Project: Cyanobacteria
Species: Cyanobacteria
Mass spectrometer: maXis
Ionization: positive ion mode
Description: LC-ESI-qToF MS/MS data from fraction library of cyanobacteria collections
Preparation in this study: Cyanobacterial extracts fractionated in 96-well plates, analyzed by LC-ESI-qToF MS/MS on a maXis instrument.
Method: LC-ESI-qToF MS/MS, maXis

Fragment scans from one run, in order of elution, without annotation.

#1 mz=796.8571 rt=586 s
mz 187.0824 intens 0.50; mz 223.9524 intens 0.45; mz 245.0766 intens 0.45; mz 313.2702 intens 0.70; mz 494.5634 intens 0.71; mz 539.3171 intens 0.45; mz 540.3297 intens 0.51; mz 571.4930 intens 0.45; mz 581.3620 intens 0.82; mz 582.3668 intens 0.66; mz 585.1642 intens 0.48; mz 607.3842 intens 1.00; mz 608.4212 intens 0.50; mz 651.4422 intens 0.51; mz 779.4673 intens 0.48; mz 793.5142 intens 0.66; mz 794.4935 intens 0.48; mz 794.5597 intens 0.53

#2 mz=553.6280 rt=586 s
mz 142.9373 intens 0.14; mz 167.0310 intens 0.10; mz 264.2625 intens 0.09; mz 271.2499 intens 0.09; mz 323.2181 intens 0.09; mz 356.8402 intens 0.10; mz 364.6749 intens 0.09; mz 434.2502 intens 0.09; mz 446.8211 intens 0.09; mz 462.8362 intens 0.09; mz 524.3546 intens 0.08; mz 532.5364 intens 0.09; mz 543.3589 intens 0.08; mz 550.6284 intens 0.15; mz 551.2651 intens 1.00; mz 551.4719 intens 0.19; mz 551.7773 intens 0.10; mz 551.8921 intens 0.16

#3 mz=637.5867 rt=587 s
mz 226.9512 intens 0.39; mz 362.9242 intens 0.26; mz 430.9118 intens 0.35; mz 435.2175 intens 0.17; mz 477.2210 intens 0.26; mz 503.2477 intens 0.21; mz 517.2548 intens 0.21; mz 545.2546 intens 1.00; mz 546.2604 intens 0.53; mz 547.2613 intens 0.18; mz 563.2642 intens 0.22; mz 565.2917 intens 0.22; mz 566.2820 intens 0.18; mz 573.2485 intens 0.39; mz 574.2469 intens 0.22; mz 619.2971 intens 0.60; mz 620.2988 intens 0.26; mz 635.5388 intens 0.19

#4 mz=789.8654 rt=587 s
mz 156.0341 intens 0.17; mz 216.1390 intens 0.35; mz 226.9504 intens 0.30; mz 243.0811 intens 0.27; mz 313.2735 intens 0.61; mz 314.2734 intens 0.20; mz 315.1944 intens 0.38; mz 449.3237 intens 0.18; mz 497.3024 intens 1.00; mz 498.3162 intens 0.37; mz 533.2676 intens 0.21; mz 534.2791 intens 0.29; mz 709.3782 intens 0.24; mz 772.5561 intens 0.18; mz 786.5566 intens 0.17; mz 787.4816 intens 0.22; mz 787.5662 intens 0.39; mz 787.6501 intens 0.19

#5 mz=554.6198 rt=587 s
mz 140.0721 intens 0.33; mz 151.1123 intens 0.35; mz 209.1096 intens 0.34; mz 235.2194 intens 0.31; mz 262.2612 intens 0.33; mz 298.1668 intens 0.30; mz 492.2588 intens 0.31; mz 536.5396 intens 0.37; mz 543.3809 intens 0.38; mz 544.3820 intens 0.31; mz 551.2640 intens 0.96; mz 551.3375 intens 0.29; mz 551.3686 intens 0.40; mz 551.4183 intens 0.38; mz 551.8378 intens 0.37; mz 551.9090 intens 0.90; mz 552.2662 intens 1.00; mz 552.5219 intens 0.29

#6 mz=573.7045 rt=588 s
mz 106.9449 intens 0.04; mz 143.9419 intens 0.05; mz 167.9867 intens 0.05; mz 188.1456 intens 0.04; mz 217.2060 intens 0.04; mz 253.1101 intens 0.05; mz 269.2189 intens 0.05; mz 273.2530 intens 0.05; mz 280.3141 intens 0.04; mz 287.1361 intens 0.09; mz 317.1868 intens 0.04; mz 396.3773 intens 0.06; mz 517.1160 intens 0.04; mz 545.2537 intens 0.04; mz 553.5136 intens 0.04; mz 558.4542 intens 0.05; mz 571.2512 intens 0.05; mz 571.4188 intens 1.00

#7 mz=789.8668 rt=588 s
mz 127.0372 intens 0.08; mz 131.0835 intens 0.06; mz 226.9464 intens 0.08; mz 239.2392 intens 0.10; mz 243.0796 intens 0.06; mz 313.2749 intens 0.16; mz 315.1921 intens 0.08; mz 475.3219 intens 0.08; mz 497.3072 intens 1.00; mz 498.3089 intens 0.12; mz 533.2715 intens 0.27; mz 534.2674 intens 0.07; mz 628.4600 intens 0.09; mz 730.1741 intens 0.06; mz 785.6078 intens 0.06; mz 786.9916 intens 0.07; mz 787.4915 intens 0.14; mz 787.5940 intens 0.13

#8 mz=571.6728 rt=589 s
mz 111.1210 intens 0.38; mz 125.1269 intens 0.38; mz 142.9385 intens 1.00; mz 177.1611 intens 0.39; mz 213.9745 intens 0.38; mz 217.1590 intens 0.39; mz 252.2623 intens 0.35; mz 263.9362 intens 0.36; mz 283.7928 intens 0.38; mz 299.2982 intens 0.34; mz 312.2693 intens 0.48; mz 405.4507 intens 0.38; mz 431.6588 intens 0.49; mz 518.4696 intens 0.43; mz 552.4886 intens 0.36; mz 568.3370 intens 0.36; mz 569.3762 intens 0.39; mz 569.4736 intens 0.35

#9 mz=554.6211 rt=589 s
mz 165.1617 intens 0.52; mz 167.1727 intens 0.58; mz 173.0744 intens 0.49; mz 265.1596 intens 0.54; mz 284.2858 intens 1.00; mz 295.2943 intens 0.63; mz 313.2652 intens 0.48; mz 327.2159 intens 0.64; mz 356.3784 intens 0.51; mz 537.3463 intens 0.53; mz 537.4847 intens 0.99; mz 541.4686 intens 0.60; mz 543.8744 intens 0.49; mz 546.8717 intens 0.49; mz 551.3491 intens 0.64; mz 551.6362 intens 0.66; mz 552.2673 intens 0.82; mz 552.4000 intens 0.67

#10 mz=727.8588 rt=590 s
mz 91.0664 intens 0.34; mz 134.1078 intens 0.34; mz 185.1304 intens 0.27; mz 205.1600 intens 0.28; mz 308.2242 intens 0.34; mz 309.2066 intens 0.29; mz 313.2713 intens 1.00; mz 314.2767 intens 0.46; mz 315.1800 intens 0.27; mz 317.2216 intens 0.34; mz 428.2582 intens 0.29; mz 461.3216 intens 0.35; mz 525.0912 intens 0.28; mz 549.4813 intens 0.44; mz 671.0076 intens 0.29; mz 686.4534 intens 0.42; mz 724.5081 intens 0.28; mz 725.5599 intens 0.43

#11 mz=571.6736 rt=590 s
mz 164.0967 intens 0.52; mz 252.2680 intens 0.34; mz 265.2823 intens 0.48; mz 282.2157 intens 0.38; mz 282.3227 intens 0.36; mz 294.9587 intens 0.41; mz 405.4426 intens 1.00; mz 446.3204 intens 0.35; mz 459.3791 intens 0.37; mz 469.0553 intens 0.37; mz 476.9619 intens 0.38; mz 486.2763 intens 0.40; mz 509.8059 intens 0.35; mz 538.4858 intens 0.36; mz 550.5052 intens 0.34; mz 552.5375 intens 0.41; mz 568.5500 intens 0.42; mz 569.3063 intens 0.84

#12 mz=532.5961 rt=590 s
mz 97.0285 intens 0.60; mz 169.1231 intens 0.72; mz 197.1287 intens 0.52; mz 284.3122 intens 0.57; mz 447.2194 intens 0.52; mz 461.2361 intens 0.52; mz 462.2880 intens 0.57; mz 489.2823 intens 0.58; mz 489.4231 intens 0.60; mz 507.2725 intens 0.67; mz 508.3154 intens 0.49; mz 518.4913 intens 0.63; mz 521.3680 intens 0.53; mz 524.2798 intens 0.53; mz 529.3965 intens 1.00; mz 529.8784 intens 0.94; mz 530.3812 intens 0.53; mz 530.4373 intens 0.84
